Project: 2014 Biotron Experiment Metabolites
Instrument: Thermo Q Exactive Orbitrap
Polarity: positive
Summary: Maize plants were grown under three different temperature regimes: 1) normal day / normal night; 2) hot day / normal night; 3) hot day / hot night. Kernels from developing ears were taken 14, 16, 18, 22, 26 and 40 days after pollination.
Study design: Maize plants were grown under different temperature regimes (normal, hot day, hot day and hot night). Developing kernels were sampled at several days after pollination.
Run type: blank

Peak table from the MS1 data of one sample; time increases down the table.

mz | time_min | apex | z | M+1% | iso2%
108.571 | 1.13 | 4.6e4 | - | - | -
169.960 | 1.13 | 4.5e4 | - | - | -
267.902 | 1.13 | 4.4e4 | - | - | -
166.461 | 1.13 | 4.3e4 | - | - | -
198.978 | 1.13 | 4.3e4 | - | - | -
144.961 | 1.14 | 2.2e5 | - | - | -
144.983 | 1.14 | 1.7e5 | - | - | -
162.112 | 1.14 | 1.6e5 | - | - | -
223.963 | 1.14 | 1.6e5 | - | - | -
177.956 | 1.14 | 1.6e5 | - | - | -
97.969 | 1.14 | 1.5e5 | - | - | -
108.959 | 1.14 | 1.5e5 | - | - | -
192.943 | 1.14 | 1.4e5 | - | - | -
154.993 | 1.14 | 1.3e5 | - | - | -
226.923 | 1.14 | 1.2e5 | - | - | -
252.944 | 1.14 | 1.1e5 | - | - | -
316.844 | 1.14 | 1.1e5 | - | - | -
249.939 | 1.14 | 1.1e5 | - | - | -
144.948 | 1.14 | 8.2e4 | - | - | -
138.480 | 1.14 | 8.0e4 | - | - | -
170.973 | 1.14 | 7.6e4 | - | - | -
193.989 | 1.14 | 7.4e4 | - | - | -
111.969 | 1.14 | 7.0e4 | - | - | -
121.051 | 1.14 | 6.8e4 | - | - | -
89.035 | 1.14 | 6.5e4 | - | - | -
213.979 | 1.14 | 6.5e4 | - | - | -
144.943 | 1.14 | 5.6e4 | - | - | -
141.019 | 1.14 | 5.6e4 | - | - | -
157.456 | 1.14 | 5.1e4 | - | - | -
114.965 | 1.14 | 4.9e4 | - | - | -
104.035 | 1.14 | 4.8e4 | - | - | -
196.933 | 1.14 | 4.6e4 | - | - | -
145.941 | 1.14 | 3.9e4 | - | - | -
195.969 | 1.14 | 1.9e5 | - | - | -
90.948 | 1.14 | 1.8e5 | - | - | -
101.000 | 1.14 | 1.6e5 | - | - | -
117.103 | 1.14 | 1.6e5 | - | - | -
158.962 | 1.14 | 1.4e5 | - | - | -
250.985 | 1.14 | 8.9e4 | - | - | -
186.968 | 1.14 | 8.2e4 | - | - | -
291.907 | 1.14 | 6.2e4 | - | - | -
236.957 | 1.14 | 6.0e4 | - | - | -
170.914 | 1.14 | 5.5e4 | - | - | -
96.961 | 1.14 | 4.4e4 | - | - | -
128.046 | 1.14 | 4.4e4 | - | - | -
99.045 | 1.15 | 2.0e5 | - | - | -
141.014 | 1.15 | 2.0e5 | - | - | -
124.015 | 1.15 | 1.7e5 | - | - | -
160.953 | 1.15 | 1.6e5 | - | - | -
183.985 | 1.15 | 1.4e5 | - | - | -
228.991 | 1.15 | 1.2e5 | - | - | -
87.045 | 1.15 | 1.1e5 | - | - | -
192.979 | 1.15 | 9.1e4 | - | - | -
244.079 | 1.15 | 8.5e4 | - | - | -
276.155 | 1.15 | 7.7e4 | - | - | -
138.582 | 1.15 | 7.4e4 | - | - | -
230.935 | 1.15 | 7.0e4 | - | - | -
91.027 | 1.15 | 7.0e4 | - | - | -
184.083 | 1.15 | 5.7e4 | - | - | -
191.972 | 1.15 | 5.7e4 | - | - | -
97.029 | 1.16 | 2.1e5 | - | - | -
70.013 | 1.16 | 1.5e5 | - | - | -
181.993 | 1.16 | 1.5e5 | - | - | -
151.036 | 1.16 | 1.5e5 | - | - | -
100.034 | 1.16 | 1.4e5 | - | - | -
228.008 | 1.16 | 8.8e4 | - | - | -
210.061 | 1.16 | 8.8e4 | - | - | -
182.920 | 1.16 | 8.0e4 | - | - | -
280.962 | 1.16 | 5.0e4 | - | - | -
163.060 | 1.16 | 1.6e5 | - | - | -
109.029 | 1.16 | 9.0e4 | - | - | -
183.051 | 1.16 | 8.5e4 | - | - | -
187.060 | 1.17 | 1.9e5 | - | - | -
325.113 | 1.17 | 1.8e5 | - | - | -
521.691 | 1.17 | 1.4e5 | 2 | 48 | -
530.695 | 1.17 | 1.3e5 | 2 | 39 | -
620.235 | 1.17 | 1.3e5 | 2 | 76 | -
500.684 | 1.17 | 1.2e5 | - | - | -
512.198 | 1.17 | 1.1e5 | - | - | -
548.706 | 1.17 | 1.1e5 | 2 | 64 | -
509.690 | 1.17 | 1.1e5 | - | - | -
364.640 | 1.17 | 8.5e4 | - | - | -
525.192 | 1.17 | 8.5e4 | - | - | -
342.140 | 1.17 | 8.3e4 | - | - | -
358.142 | 1.17 | 8.2e4 | - | - | -
705.262 | 1.17 | 7.2e4 | - | - | -
708.346 | 1.17 | 2.1e5 | 3 | 116 | -
366.139 | 1.17 | 1.1e5 | - | - | -
185.165 | 1.17 | 9.7e4 | - | - | -
875.315 | 1.17 | 8.6e4 | - | - | -
833.302 | 1.17 | 7.7e4 | - | - | -
729.256 | 1.17 | 7.6e4 | - | - | -
220.082 | 1.17 | 7.5e4 | - | - | -
97.992 | 1.17 | 6.4e4 | - | - | -
770.369 | 1.18 | 2.2e5 | 3 | 92 | -
182.773 | 1.18 | 1.4e5 | - | - | -
222.097 | 1.18 | 1.2e5 | - | - | -
418.698 | 1.18 | 1.2e5 | - | - | -
274.158 | 1.18 | 1.0e5 | - | - | -
201.450 | 1.18 | 9.3e4 | - | - | -
